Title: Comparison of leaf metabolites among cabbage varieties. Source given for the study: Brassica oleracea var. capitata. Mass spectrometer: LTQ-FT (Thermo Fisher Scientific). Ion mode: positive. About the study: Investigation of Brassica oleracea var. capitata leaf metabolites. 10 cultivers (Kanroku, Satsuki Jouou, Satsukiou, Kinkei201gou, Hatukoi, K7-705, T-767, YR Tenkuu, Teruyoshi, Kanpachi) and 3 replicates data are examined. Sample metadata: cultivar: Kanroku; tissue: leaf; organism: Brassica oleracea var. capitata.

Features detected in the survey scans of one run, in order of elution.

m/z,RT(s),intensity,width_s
266.232,3240,1.4e4,52
826.560,3241,1.3e4,64
494.120,3241,1.1e4,9
190.013,3241,8.6e3,24
1125.541,3241,8.1e3,52
732.466,3241,7.9e3,12
235.166,3243,3.5e4,14
380.039,3243,2.1e4,17
584.473,3243,1.5e4,50
223.492,3243,1.0e4,17
1088.521,3243,1.0e4,9
269.809,3243,9.7e3,14
924.271,3245,1.2e4,105
777.234,3245,1.2e4,18
999.291,3245,1.0e4,52
1164.652,3247,8.3e3,23
1140.621,3248,9.6e3,54
740.522,3250,9.0e3,11
236.168,3250,7.8e3,12
495.114,3252,4.5e4,18
308.000,3252,2.6e4,18
378.018,3252,1.2e4,23
378.048,3252,7.6e3,26
1139.694,3254,1.1e4,21
781.556,3254,9.0e3,16
766.533,3255,1.4e4,16
359.753,3255,1.1e4,58
1085.694,3257,7.8e3,25
726.473,3257,7.1e3,9
1185.180,3259,1.1e4,16
309.998,3261,2.3e4,28
282.278,3261,1.2e4,9
1014.500,3261,1.1e4,25
771.502,3263,2.6e4,20
587.467,3263,2.1e4,23
716.568,3263,1.4e4,20
766.509,3263,1.3e4,18
608.268,3263,1.0e4,41
738.508,3263,9.8e3,14
1358.799,3263,9.6e3,14
1218.776,3264,1.7e4,43
1123.509,3264,1.1e4,34
1101.633,3264,6.7e3,13
282.279,3266,2.6e4,13
1118.651,3266,1.0e4,67
810.437,3266,7.4e3,32
1015.501,3268,1.4e4,18
704.209,3268,7.0e3,18
667.608,3268,6.8e3,7
554.514,3270,1.0e4,9
610.296,3270,9.1e3,11
223.491,3270,8.9e3,11
266.232,3272,1.4e4,14
926.528,3272,8.2e3,16
926.585,3273,4.5e4,18
931.539,3273,1.9e4,14
470.357,3273,1.3e4,36
496.421,3273,1.2e4,9
378.018,3273,1.1e4,25
1066.640,3273,8.9e3,14
352.259,3273,8.7e3,21
726.300,3273,8.6e3,27
378.048,3273,7.7e3,11
810.957,3273,6.1e3,27
726.344,3275,2.0e4,31
1121.733,3275,8.3e3,29
540.947,3277,2.7e4,29
1443.405,3277,1.3e4,14
377.047,3277,1.1e4,23
772.594,3279,1.1e4,38
766.532,3279,6.6e3,13
727.348,3280,1.3e4,20
1101.611,3280,8.8e3,39
1140.698,3280,8.3e3,22
932.543,3280,6.9e3,11
1014.497,3284,1.1e4,22
777.234,3284,9.0e3,20
309.997,3286,2.7e4,14
844.672,3288,1.3e4,22
379.044,3288,9.3e3,14
376.051,3288,5.1e3,11
1385.399,3290,1.0e4,25
842.654,3290,1.0e4,25
1124.795,3290,9.4e3,47
381.029,3290,7.6e3,29
308.000,3291,3.3e4,27
726.525,3291,5.5e3,11
1383.401,3293,1.1e4,13
842.627,3293,1.1e4,31
845.673,3293,8.5e3,11
1133.744,3295,2.2e4,24
864.654,3295,1.1e4,36
844.689,3297,4.0e4,31
934.648,3297,2.8e4,16
469.354,3302,3.7e4,14
539.625,3302,2.7e4,7
269.815,3302,1.7e4,36
546.279,3304,4.2e4,11
1123.719,3304,2.4e4,14
235.185,3304,2.0e4,23
540.964,3304,1.9e4,15
541.292,3304,1.8e4,6
810.455,3305,4.5e4,44
1495.815,3305,2.6e4,13
1102.637,3305,2.4e4,16
235.173,3305,2.0e4,14
1101.620,3307,3.9e4,15
380.022,3307,3.6e4,10
1080.555,3307,3.5e4,15
1080.890,3307,3.4e4,18
377.032,3307,2.2e4,17
310.006,3307,1.1e4,15
641.288,3307,1.1e4,17
541.261,3307,9.8e3,8
608.267,3309,1.5e4,8
810.981,3309,1.1e4,11
810.342,3312,2.6e4,20
1362.768,3312,2.3e4,14
1123.053,3312,1.2e4,14
310.994,3312,1.0e4,9
1114.554,3313,4.4e4,26
834.911,3313,3.0e4,18
1080.221,3313,2.2e4,12
818.395,3313,1.5e4,17
1081.557,3313,1.5e4,9
265.953,3315,2.3e4,9
307.989,3315,1.9e4,12
843.457,3315,1.3e4,11
642.276,3315,1.1e4,11
546.279,3318,2.9e4,12
609.229,3318,2.6e4,10
534.937,3318,2.5e4,14
1116.057,3318,2.4e4,24
313.992,3318,2.2e4,30
309.986,3318,2.1e4,11
812.922,3318,1.7e4,15
540.597,3318,1.5e4,16
1101.558,3318,1.2e4,12
609.221,3318,1.1e4,21
236.177,3318,5.4e3,15
810.284,3321,6.3e3,12
378.044,3322,5.8e3,16
235.176,3324,3.5e4,19
311.992,3324,2.5e4,9
265.949,3324,8.2e3,16
811.901,3325,2.3e4,38
818.899,3325,1.7e4,7
235.186,3325,7.3e3,15
223.487,3325,7.1e3,19
1125.656,3325,5.3e3,12
810.476,3330,1.0e4,53
810.302,3330,6.2e3,30
267.952,3331,4.3e4,12
626.345,3331,1.1e4,27
267.955,3331,6.0e3,10
535.272,3333,1.6e4,12
570.827,3333,1.5e4,13
308.997,3333,1.4e4,10
308.977,3333,1.0e4,31
611.311,3333,7.6e3,20
1125.728,3333,6.1e3,34
1103.641,3333,6.0e3,12
1369.267,3333,6.0e3,9
812.403,3333,5.7e3,13
609.314,3334,1.8e4,12
269.948,3334,1.7e4,37
1102.777,3334,1.5e4,6
497.746,3334,9.9e3,18
540.956,3334,9.3e3,23
611.300,3334,8.9e3,60
810.827,3334,7.6e3,18
1118.798,3334,7.2e3,21
1119.649,3334,6.9e3,9
1114.986,3334,5.4e3,12
382.029,3334,5.3e3,20
265.958,3335,5.2e3,10
1118.644,3335,4.9e3,13
642.275,3338,7.4e3,16
818.878,3338,4.8e3,10
381.036,3340,8.3e3,9
1118.691,3340,6.2e3,24
311.004,3341,7.2e3,6
309.986,3348,1.7e4,6
1217.520,3348,1.0e4,9
1280.555,3348,6.1e3,20
1102.560,3348,6.0e3,17
1361.214,3348,6.0e3,9
307.983,3348,5.3e3,28
819.374,3352,5.8e3,11
235.176,3354,3.1e4,30
818.397,3354,1.2e4,15
1218.522,3354,7.1e3,18
223.490,3354,6.4e3,20
1233.551,3354,5.9e3,27
1217.609,3354,4.6e3,21
541.282,3355,3.4e4,6
609.230,3355,2.0e4,9
570.325,3355,1.5e4,20
1101.770,3355,1.3e4,15
535.272,3355,1.1e4,11
640.287,3355,1.0e4,10
280.006,3355,7.2e3,12
627.283,3355,7.2e3,7
540.600,3355,6.8e3,35
812.378,3355,6.1e3,18
1081.222,3357,1.8e4,9
1124.723,3357,1.3e4,41
829.390,3357,1.1e4,17
810.325,3357,6.6e3,21
609.328,3357,5.0e3,15
818.898,3363,1.5e4,6
611.277,3363,7.4e3,31
269.948,3364,1.3e4,9
309.000,3370,7.5e3,10
818.374,3370,6.1e3,10
235.183,3372,2.9e4,9
1123.649,3372,2.4e4,13
380.032,3372,2.4e4,10
307.989,3372,1.4e4,11
1336.877,3372,7.6e3,32
308.010,3372,6.9e3,17
1361.213,3372,6.1e3,19
818.395,3374,8.2e3,6
625.290,3374,5.2e3,17
1126.049,3378,4.7e3,14
267.951,3380,3.6e4,6
1125.729,3380,4.8e3,32
307.989,3382,1.5e4,9
822.411,3382,5.4e3,22
313.992,3383,1.7e4,32
541.282,3383,1.7e4,29
1080.556,3383,1.7e4,14
265.951,3383,1.3e4,11
829.390,3383,1.3e4,9
818.897,3383,1.2e4,23
570.827,3383,1.0e4,23
812.402,3383,8.8e3,15
810.303,3383,7.4e3,14
641.289,3383,6.8e3,11
540.622,3383,6.6e3,14
1218.480,3383,5.2e3,29
1360.710,3383,5.0e3,19
611.310,3383,4.7e3,19
309.986,3385,1.2e4,9
1218.521,3386,5.8e3,25
1115.023,3388,8.1e3,12
818.869,3388,7.1e3,27
1280.562,3388,6.3e3,26
307.989,3392,1.8e4,17
380.032,3394,2.7e4,23
269.948,3394,1.5e4,21
497.747,3394,6.9e3,12
834.911,3395,2.6e4,12
811.877,3395,2.1e4,7
378.030,3395,1.6e4,12
311.004,3395,1.4e4,14
534.937,3395,1.2e4,26
1081.222,3395,1.2e4,19
812.378,3395,8.6e3,7
1360.455,3395,7.9e3,9
613.273,3395,7.2e3,9
1119.653,3395,7.1e3,7
1114.490,3395,7.1e3,9
818.937,3395,5.4e3,21
819.375,3395,4.8e3,10
223.487,3398,5.9e3,23
312.998,3400,2.8e4,8
312.000,3400,1.5e4,9
609.220,3400,8.1e3,39
307.983,3400,4.6e3,27
626.345,3403,8.8e3,24
306.980,3404,6.3e3,22
1125.547,3404,5.6e3,19
540.623,3404,5.3e3,12
310.008,3411,4.7e3,13
267.951,3412,2.6e4,16
